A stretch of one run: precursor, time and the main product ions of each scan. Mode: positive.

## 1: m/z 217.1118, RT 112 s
99.0466|52  117.0742|51  144.0810|100  145.0836|50
148.0469|48  153.0992|52  177.0065|42  183.1023|69
184.1085|46  185.1165|54  188.9272|43  193.0000|43
200.1312|56  206.9965|49

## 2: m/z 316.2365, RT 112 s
124.1258|100  132.1101|90  140.9167|92  187.1479|98
212.1649|55  215.0560|78  244.9994|75  251.0954|67
258.1065|80  265.1461|82  275.0029|53  278.2433|78
278.9342|78  297.1295|73

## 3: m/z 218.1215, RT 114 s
96.0512|39  143.0532|55  144.0807|100  157.0569|22
169.0594|40  181.0886|51  182.0942|46  183.1029|49
197.0519|38  201.1206|49

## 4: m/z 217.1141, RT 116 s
75.8905|35  113.9665|28  130.0687|30  144.0799|100
145.0933|30  145.8590|23  171.1047|22  174.9896|27
183.1082|28  184.1006|23  198.0114|19  201.1123|32
215.1175|40  215.2050|30

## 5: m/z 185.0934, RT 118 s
113.0081|57  125.0566|100  128.9905|56  137.0947|52
139.0871|45  141.9604|52  149.0972|55  151.0769|46
156.0608|54  159.9748|61  165.0906|92  167.0935|48
169.0905|50  183.0713|54

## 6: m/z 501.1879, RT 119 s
160.9916|69  185.0763|67  189.0200|64  191.0281|85
219.0284|67  297.1259|89  319.0696|100  320.0479|89
329.0500|76  410.9900|76  414.0417|93  426.0571|64
483.1190|93  499.2611|65

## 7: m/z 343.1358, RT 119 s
75.0743|98  181.0430|69  199.1132|62  217.9782|100
264.9159|72  269.0912|90  282.2073|95  283.1776|59
286.1054|83  300.1143|71  303.1073|72  315.0017|62
326.1612|84  341.1570|84

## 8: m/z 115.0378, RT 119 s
97.0621|100

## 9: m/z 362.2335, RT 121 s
135.1167|31  168.0725|34  170.0650|34  172.0587|36
181.0487|64  185.0820|30  244.0846|39  250.0938|30
258.0683|29  303.1320|36  341.1041|45  343.0996|100
345.1636|38  360.7072|44

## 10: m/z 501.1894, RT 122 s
109.0638|55  135.9437|55  200.9034|58  227.1219|77
268.0511|62  293.0990|79  307.9916|62  337.0986|60
360.0649|60  369.1734|97  405.1373|79  461.3082|63
481.2362|62  495.3962|100

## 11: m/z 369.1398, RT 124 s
141.1601|60  155.1051|87  167.0700|82  171.0759|80
171.0993|67  231.0706|100  233.1779|73  247.1377|62
250.1250|85  268.1031|65  310.0240|82  315.1185|67
324.1948|67  333.1421|84

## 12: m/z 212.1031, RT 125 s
107.0510|68  110.0950|48  128.9860|89  135.0796|71
151.9931|42  175.1395|50  181.0431|97  181.0966|87
189.0175|56  189.9900|69  195.0652|82  195.1319|100
196.1060|55  197.9917|84

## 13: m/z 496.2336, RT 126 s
122.0417|39  153.0516|54  179.0457|37  185.0825|100
187.0907|37  194.0492|45  210.1983|38  241.0656|59
281.1078|62  299.1018|38  317.1133|88  317.1376|38
323.1101|60  347.1397|53

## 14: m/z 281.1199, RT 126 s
131.0031|81  165.1313|97  177.1124|69  180.9895|71
183.9195|73  195.1040|82  196.9849|82  223.1445|73
238.0532|100  239.8960|71  241.2201|71  259.0691|82
279.0956|74  279.1150|74

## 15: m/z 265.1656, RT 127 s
96.0083|69  109.0638|73  137.0597|85  175.1105|82
179.1789|79  185.0819|69  194.0686|100  201.1347|71
203.1379|76  219.0209|82  232.0792|66  237.0379|95
247.0502|71  263.1584|92

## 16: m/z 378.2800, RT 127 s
116.0772|29  199.1317|100  200.1340|28  250.0747|32
257.2025|36  275.1250|31  285.2244|28  286.0450|38
288.1120|27  295.1193|27  318.2231|72  320.1621|36
344.1466|33  358.2093|28

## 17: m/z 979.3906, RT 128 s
188.0884|22  277.9878|22  393.0912|24  454.4904|30
497.2227|27  501.1567|100  502.1472|53  570.2639|24
697.8497|26  894.1212|25  917.2203|26  925.0843|43
976.3781|27  976.7823|25

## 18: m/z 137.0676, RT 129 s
121.0391|66  122.0681|81  123.0374|100

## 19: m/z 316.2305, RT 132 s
115.0397|45  121.0610|42  148.1004|44  149.0245|47
177.0512|44  184.0736|50  197.1499|53  209.0748|100
220.0667|46  225.1171|48  253.1021|44  263.0905|66
268.0741|47  281.1137|83

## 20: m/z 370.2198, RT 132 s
110.0742|100  139.0920|34  167.0705|38  173.0810|37
174.0931|38  187.9766|46  205.1369|37  259.0668|43
304.0267|37  307.1437|42  313.6898|44  324.1899|46
329.0975|36  336.0984|36

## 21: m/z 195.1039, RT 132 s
98.1062|83  133.0842|78  134.0617|69  135.0450|85
138.0659|89  151.9663|82  152.0497|59  157.0520|100
168.9820|59  172.0588|69  175.1055|93  184.9602|59
192.9753|67  193.0831|61

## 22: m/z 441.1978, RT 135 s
156.0683|74  168.0751|62  179.0724|58  209.0746|62
213.0964|59  226.8580|62  242.2412|62  257.0877|72
260.0509|62  354.2467|90  366.0941|56  369.0587|96
395.1852|100  407.2109|67

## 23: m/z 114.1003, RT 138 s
96.0804|92  112.1297|100

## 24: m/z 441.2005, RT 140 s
107.0491|78  112.0709|78  131.0716|96  133.0865|85
211.1200|85  277.1128|78  281.1492|85  317.2493|80
320.0985|85  357.1785|78  361.2558|100  379.2909|80
405.1739|82  420.0330|78

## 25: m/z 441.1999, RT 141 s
112.0035|66  148.0955|74  151.0306|81  204.0751|76
228.1399|69  235.0417|64  235.1149|76  239.1231|100
244.1344|90  285.0331|86  311.0834|78  327.1509|76
332.0863|72  425.1300|91

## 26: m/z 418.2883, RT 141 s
171.1386|42  221.1101|46  294.1393|43  296.1222|43
311.0273|45  349.0932|46  356.9339|48  373.0879|41
376.1887|50  379.0233|51  399.1196|44  401.2421|100
408.8875|69  416.7234|49

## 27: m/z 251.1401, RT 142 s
101.0611|54  110.0908|52  124.0860|64  135.0820|55
146.0753|52  148.0857|55  151.9834|64  186.9656|52
191.0806|64  193.0834|100  203.8391|52  228.9972|64
230.9407|58  232.0803|68

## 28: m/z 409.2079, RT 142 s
115.0354|76  125.0255|67  156.0808|90  229.0454|81
241.1398|86  250.0370|67  299.0882|76  346.1395|68
356.3511|95  356.6630|75  369.2154|68  377.1541|75
391.9360|81  407.2109|100

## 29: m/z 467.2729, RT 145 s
173.1174|75  207.0852|75  213.1167|81  225.0571|81
251.1287|95  283.1443|75  331.1147|95  344.0099|88
357.2080|85  369.0202|80  373.1219|85  429.1849|86
459.4676|100  465.3560|85

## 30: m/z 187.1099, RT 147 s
96.0863|48  109.0638|40  109.0783|41  115.9592|45
123.0816|100  127.0966|71  128.9520|64  141.0927|42
148.9708|63  151.0719|41  154.0930|47  162.0844|53
167.1346|40  174.0902|65

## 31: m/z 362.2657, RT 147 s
109.0679|65  118.0883|72  130.0390|67  193.0524|64
218.1340|64  222.1734|68  250.0872|91  277.0659|100
298.0254|68  303.2252|77  311.1883|90  342.2404|70
345.2475|68  360.1458|71

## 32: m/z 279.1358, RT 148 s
115.0567|74  120.0823|82  176.0467|69  184.0464|80
204.0629|89  207.1454|84  213.0819|82  214.1464|95
215.2691|80  219.0080|80  221.0833|85  233.0777|93
240.1550|90  243.1310|100

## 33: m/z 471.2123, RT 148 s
121.0850|32  144.0571|40  215.0677|31  229.1177|32
272.1557|34  283.1462|100  351.1783|34  355.1087|36
365.0933|33  416.4753|39  461.2312|49  463.6620|38
463.7177|47  469.3947|43

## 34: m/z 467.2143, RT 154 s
210.1119|70  223.9599|78  238.0871|67  269.1634|73
283.1513|70  312.1337|68  365.0669|100  375.0893|81
378.0989|65  406.1996|71  450.2284|79  453.7951|78
464.7856|78  465.5281|81

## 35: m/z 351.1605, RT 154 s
149.0730|82  153.0697|89  156.8949|71  160.0539|70
170.0027|87  187.1154|86  200.9514|73  218.1725|71
229.0726|71  250.1536|100  297.1778|71  311.0342|71
313.2035|80  333.1641|79

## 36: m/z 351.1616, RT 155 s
121.0785|77  131.0077|72  143.1152|72  177.0701|88
209.1092|74  220.0637|71  223.0941|68  225.0005|68
244.7286|65  246.1799|74  262.0284|71  287.1570|65
309.9261|100  311.0763|70

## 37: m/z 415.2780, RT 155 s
164.9908|73  168.1551|73  177.1441|89  194.0493|74
205.0086|71  227.1519|71  228.1187|71  252.0235|82
318.2103|70  327.2050|68  330.1596|100  344.1653|97
412.7717|75  413.1437|79

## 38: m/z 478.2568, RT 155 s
94.0394|50  133.0477|100  149.1001|51  150.0813|73
203.0812|51  210.1148|51  240.1489|66  263.1260|53
270.1078|52  280.1621|52  295.0997|50  311.1229|69
329.1674|51  391.1406|50

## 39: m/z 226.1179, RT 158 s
85.8844|68  105.0386|76  121.0609|59  131.0965|56
149.0589|74  161.1307|56  165.0872|74  166.0866|56
177.0542|68  207.1082|66  208.1376|65  209.0718|59
209.1003|59  210.1551|100

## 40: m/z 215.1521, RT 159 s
91.1118|51  98.9753|65  103.0392|45  137.0949|55
154.1261|100  158.1211|94  169.0077|74  169.1216|65
172.1057|52  172.1319|81  173.1358|57  177.0992|96
184.0518|67  185.8028|58

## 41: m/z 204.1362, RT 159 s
84.0766|15  84.9053|16  102.0539|13  102.9323|15
113.0188|16  120.0756|17  130.9645|12  143.0725|14
144.8250|16  158.1190|100  159.1212|12  172.1215|14
187.1019|13  202.1819|16

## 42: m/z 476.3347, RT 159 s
133.0635|17  133.0864|23  135.0613|16  148.1125|14
157.9387|14  177.1167|26  251.1339|28  265.1692|16
309.1945|22  332.1989|15  373.1573|18  459.2813|100
460.2791|24  474.1947|14

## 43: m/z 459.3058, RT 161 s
131.0488|37  133.0859|72  177.1120|70  198.9901|46
219.1172|37  221.1407|100  255.1103|38  284.1235|36
346.1954|36  369.1967|41  371.2324|56  391.0505|51
425.2657|44  441.2836|37

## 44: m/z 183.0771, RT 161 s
87.0736|30  95.0516|38  102.0981|29  119.0485|27
123.0447|100  125.0186|31  125.0545|27  127.0430|28
139.0522|32  141.9606|55  155.0708|49  162.0543|33
164.9859|29  181.0472|28

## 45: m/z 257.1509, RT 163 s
151.0719|44  152.0813|45  154.0782|48  179.1044|61
181.0215|56  181.0509|59  197.0785|100  213.0206|45
221.1067|49  223.0967|48  225.1554|55  237.0254|58
255.0493|42  255.1160|45

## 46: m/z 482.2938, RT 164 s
91.0565|82  162.8376|78  205.0835|74  207.1019|74
219.0728|72  252.1021|72  307.1039|78  309.0863|82
337.1342|75  442.1858|100  448.2155|72  449.1218|78
462.9888|86  477.1753|74

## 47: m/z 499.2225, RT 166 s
108.0562|56  151.0415|97  152.0364|70  153.0197|99
170.0520|58  185.0766|100  227.1130|80  254.0908|57
285.0969|60  303.1147|57  313.0806|57  338.1263|58
420.1591|64  497.6979|58

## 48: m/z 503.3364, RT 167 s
133.0881|100  175.1003|53  177.1118|82  192.0339|57
221.1339|88  263.1413|70  275.0331|66  310.8521|67
379.1399|55  402.2191|51  408.8395|74  417.1707|58
434.2138|54  501.2477|54

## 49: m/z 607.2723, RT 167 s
115.0590|38  136.0832|42  189.0561|44  237.0353|46
296.1738|43  311.1328|42  371.0921|39  508.1012|41
558.6952|40  589.8047|39  602.3741|38  604.3745|47
605.2206|100  605.7098|51

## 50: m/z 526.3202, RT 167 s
94.9235|40  150.8547|47  181.0477|100  182.0548|43
219.0981|98  227.1102|40  230.9048|40  313.0912|66
375.1669|50  406.7578|50  475.0837|40  485.1696|40
495.4324|44  522.8075|42

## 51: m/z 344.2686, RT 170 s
98.9852|33  108.9994|38  126.0489|42  161.9933|32
181.0510|100  201.0984|36  211.1748|33  281.1055|31
299.0813|42  300.0665|39  318.1465|36  325.0915|46
339.1259|35  341.2122|38

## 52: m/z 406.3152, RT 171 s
104.0822|33  113.0780|28  205.0998|26  209.0862|33
227.1631|49  249.1222|26  311.0657|28  312.6859|33
315.1081|32  337.1060|32  346.2590|100  347.2540|54
349.9227|26  397.1737|29

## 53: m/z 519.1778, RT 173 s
134.0409|74  140.0465|84  181.0430|72  221.0805|86
249.1161|74  309.0965|97  330.0802|81  338.0605|76
388.1161|78  410.1077|78  431.8778|100  432.1263|86
439.1205|97  475.8080|81

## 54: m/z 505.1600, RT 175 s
133.1025|100  189.0914|37  191.1414|76  195.1125|40
209.1544|55  296.0947|44  375.1395|38  415.4527|51
416.7151|40  426.1112|37  443.1549|52  449.2493|37
453.9689|42  477.1762|50

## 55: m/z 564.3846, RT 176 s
101.0571|37  166.0559|52  205.0200|38  242.1267|44
263.0926|40  289.1467|38  292.0711|39  311.1430|59
353.2213|38  363.1454|46  445.2469|50  544.3331|55
561.1529|100  562.1666|51

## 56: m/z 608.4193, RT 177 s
221.1330|27  229.1088|21  372.2313|25  380.6989|22
499.2273|22  547.3268|27  552.1662|25  591.3561|100
592.3589|36  593.3523|40  602.2809|22  604.9358|31
605.2068|32  605.2491|28

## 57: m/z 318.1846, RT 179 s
167.0937|62  188.1077|62  221.1250|62  250.9885|58
252.0774|62  275.0674|100  275.1749|62  279.0342|53
284.0772|52  307.0846|73  307.1773|77  307.6748|71
316.1668|95  316.2299|56

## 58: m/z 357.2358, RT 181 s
123.1174|52  128.0791|23  143.0914|25  145.0507|35
156.1032|23  202.1076|38  216.1272|36  236.2911|24
250.1522|100  334.1128|22  339.2469|24  349.1869|53
349.6882|30  355.2229|39

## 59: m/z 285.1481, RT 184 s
101.8911|58  123.0463|78  185.1551|58  204.1519|65
220.1494|67  227.1280|62  233.0535|77  242.0586|100
247.9176|81  252.1279|58  265.1398|71  268.2109|75
280.3254|64  283.1094|78

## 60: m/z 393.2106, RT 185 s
123.0485|53  149.0318|61  153.0698|62  227.1250|62
244.1686|61  258.0524|62  273.0726|54  283.1547|54
310.0838|100  319.1021|67  349.0931|56  359.1842|62
374.1726|70  391.1774|93

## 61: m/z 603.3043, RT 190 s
132.9694|53  138.0425|52  179.0859|60  189.0204|50
193.0748|52  195.1071|59  256.0934|89  265.3344|55
286.1329|49  338.1996|58  347.1291|60  415.1621|100
543.5165|58  546.5317|60

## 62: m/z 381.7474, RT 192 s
99.0407|23  134.0985|22  163.0056|25  221.1427|23
243.1596|24  311.2099|22  321.1282|24  352.1302|22
361.0930|25  363.1873|23  370.8197|22  373.2107|100
379.1641|28  379.2094|57

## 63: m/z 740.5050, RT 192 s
108.0893|70  137.0645|85  198.1235|70  212.0405|76
221.0776|70  279.1007|68  307.1577|65  371.3564|69
413.2856|66  445.1295|73  697.2512|86  726.6188|85
736.4365|79  738.3657|100

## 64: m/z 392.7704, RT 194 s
144.0810|39  221.1365|40  232.1248|43  239.0769|51
243.1530|73  272.1164|40  332.1151|49  368.6727|41
373.0609|40  373.2017|42  384.2375|100  384.7410|66
386.9474|51  391.2312|40

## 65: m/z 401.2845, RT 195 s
140.0417|24  173.0835|30  191.0779|24  200.1510|24
207.1655|24  210.1193|31  215.0240|24  339.8446|33
366.1323|30  379.2130|28  384.2365|30  392.7463|26
394.2206|38  395.2242|100

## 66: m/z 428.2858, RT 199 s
133.0858|100  155.0980|39  177.1111|62  199.1250|63
221.1389|77  239.1482|38  265.1662|92  287.1811|28
309.1871|40  362.2166|27  400.8465|30  406.2567|38
417.2382|41  425.7330|27

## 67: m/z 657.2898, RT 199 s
181.0508|100  226.0164|23  235.1421|24  267.0874|27
339.1844|40  343.0949|64  359.1213|22  527.1884|24
530.1535|23  558.3226|27  597.5424|27  653.4212|23
654.6019|23  655.3430|35

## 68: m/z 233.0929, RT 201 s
91.0511|66  119.0399|67  128.9478|81  159.1164|57
175.1478|100  187.0584|69  190.0809|76  198.0704|58
210.7762|54  213.1346|54  215.1118|61  216.0235|51
222.1887|63  229.0789|70

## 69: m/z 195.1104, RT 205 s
116.9688|57  139.9499|75  153.0993|70  154.9863|36
161.0576|79  162.0668|66  163.1530|91  166.1303|89
168.1345|79  176.0310|60  193.0941|100  193.1245|77

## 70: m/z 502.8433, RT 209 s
133.0864|100  177.1129|77  210.1147|52  252.1689|57
254.1367|62  285.2951|50  287.1836|58  295.6833|53
298.2249|63  299.1811|62  480.7910|55  480.8740|53
494.2895|53  494.3205|78

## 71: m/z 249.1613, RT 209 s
119.0354|100  125.0945|80  132.0553|92  146.1475|77
147.0824|65  160.1345|82  191.1067|75  192.9420|83
209.1092|90  221.0567|97  242.0833|95  246.9815|60
247.0878|60  247.1285|68

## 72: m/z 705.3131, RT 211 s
137.0648|13  181.0502|100  182.0508|17  190.0970|12
219.1062|22  295.1658|14  297.1810|13  343.1011|63
345.1131|17  519.0004|15  612.8264|13  632.9411|13
699.1013|12  699.9119|19

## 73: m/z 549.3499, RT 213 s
133.0878|56  166.0876|46  177.1128|92  221.1364|51
232.1396|49  254.1459|91  274.1817|65  317.6987|52
341.1884|48  516.2971|60  546.8455|100  547.3427|93
547.4664|53  547.8370|47

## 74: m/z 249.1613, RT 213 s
120.0688|73  123.0749|85  137.0644|67  139.0026|60
164.1253|67  166.0532|71  189.0967|88  191.2153|58
197.0742|98  200.0382|83  204.1772|92  207.0680|62
215.0763|60  247.1378|100

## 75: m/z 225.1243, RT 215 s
96.9701|60  113.0547|41  115.0375|43  128.9905|48
141.9557|49  173.1384|54  182.9008|55  183.0785|58
205.0427|59  207.0566|44  209.1005|46  209.1235|47
223.0980|100  223.1271|49

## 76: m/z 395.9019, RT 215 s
188.1047|72  210.1176|60  232.1338|31  255.0877|34
280.1553|32  335.6896|35  337.6724|34  350.0938|36
373.6875|32  378.1324|40  378.1982|32  393.2023|34
393.8658|100  394.2561|35

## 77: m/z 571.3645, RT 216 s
91.0548|66  144.0739|62  151.0404|59  249.1475|61
295.6840|67  335.1614|64  359.1523|93  361.1156|58
474.7493|58  514.8879|60  527.3215|69  561.3457|59
568.8552|100  569.3405|80

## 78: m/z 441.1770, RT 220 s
144.0804|84  155.0557|78  177.1125|67  188.1021|72
189.0651|100  193.0692|68  210.1112|80  216.0700|64
298.0639|72  305.1589|76  329.2130|70  414.9053|78
431.2658|79  439.2230|75

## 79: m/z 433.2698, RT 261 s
97.1006|14  138.9769|13  171.0980|16  184.9898|14
206.0099|20  227.1279|100  228.1427|13  245.1387|55
309.2116|16  355.1687|13  361.1305|14  397.2222|29
415.2313|64  417.2206|25

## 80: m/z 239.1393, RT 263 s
105.0346|69  107.0532|100  112.0330|95  130.9987|58
159.1188|56  162.0973|61  170.9356|63  170.9720|61
177.0868|75  219.0111|45  221.1452|48  223.1180|44
223.1775|42  237.1424|63

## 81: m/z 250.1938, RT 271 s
91.0490|89  115.1357|73  119.0157|63  120.9908|59
121.0653|66  141.1105|86  166.9777|45  186.0822|80
189.0174|100  192.1135|84  195.0734|79  205.1595|59
213.1516|61  230.1278|59

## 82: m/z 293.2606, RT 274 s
86.0367|28  160.1343|100  160.8101|28  163.1453|25
172.1709|34  176.1418|29  179.0644|25  180.8932|28
186.0931|35  249.1441|29  259.2140|27  273.2117|29
277.1986|27  291.2043|24

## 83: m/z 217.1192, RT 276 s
128.9793|91  150.9719|100  175.0975|91  177.0914|84
193.0084|79  194.0937|81  215.0445|79

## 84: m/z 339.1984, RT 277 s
109.0639|57  116.0322|55  122.1077|87  123.0794|57
137.8461|55  139.0544|62  190.7727|56  245.1958|57
254.1130|61  261.1497|69  296.1152|62  304.1967|64
323.2856|69  337.1624|100

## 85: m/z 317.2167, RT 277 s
101.0631|63  111.0448|87  129.0562|100  153.1315|59
171.1390|62  172.1423|67  177.0595|53  217.2006|56
223.1774|62  281.1610|50  282.1810|54  293.2184|58
300.1872|53  315.1365|59

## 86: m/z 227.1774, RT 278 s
97.0642|33  121.1026|37  123.1147|36  133.1071|37
149.0099|33  163.1464|30  175.1475|30  181.1557|34
186.9435|39  189.1243|33  202.0956|39  207.1455|36
209.1565|100  225.1110|40

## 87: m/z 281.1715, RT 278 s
107.0840|46  109.1075|50  129.1149|42  160.9893|36
161.0575|36  199.0798|46  214.0883|66  225.0898|49
236.0006|43  243.1093|50  245.1491|34  247.1755|100
263.1733|53  279.1580|40

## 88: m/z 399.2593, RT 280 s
81.0461|38  177.1682|48  209.1841|40  211.1358|37
247.9803|47  270.2191|37  277.9182|44  281.3392|35
320.0840|46  343.2962|38  345.2332|39  364.1815|55
384.2444|41  397.2212|100

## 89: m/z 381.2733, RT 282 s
121.1003|51  142.0220|51  187.1070|62  244.9495|53
250.0841|57  269.2088|56  283.2112|77  293.1533|59
308.1276|52  315.0725|58  319.1847|71  365.2330|56
379.2146|86  379.2458|100

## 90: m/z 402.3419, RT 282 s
107.0860|88  109.1032|78  123.0793|100  132.1009|88
133.0679|80  164.0615|81  226.2199|83  229.0925|98
255.1511|83  274.1322|86  323.2388|97  355.1535|88
357.1252|88  394.7024|83

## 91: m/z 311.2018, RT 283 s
124.1124|78  143.0840|83  153.0523|80  181.1232|98
185.0736|100  193.1214|69  195.1289|72  196.0780|100
202.0754|76  231.2187|80  271.1320|89  276.2019|91
309.1343|91  309.2079|93

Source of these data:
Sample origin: Homo sapiens
MS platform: maXis
Sample: clinical group: healthy; method: electrospray ionization (positive), C18 reverse phase, maXis Impact; material: skin swab; extract: ethanol-water (1:1)
Dataset: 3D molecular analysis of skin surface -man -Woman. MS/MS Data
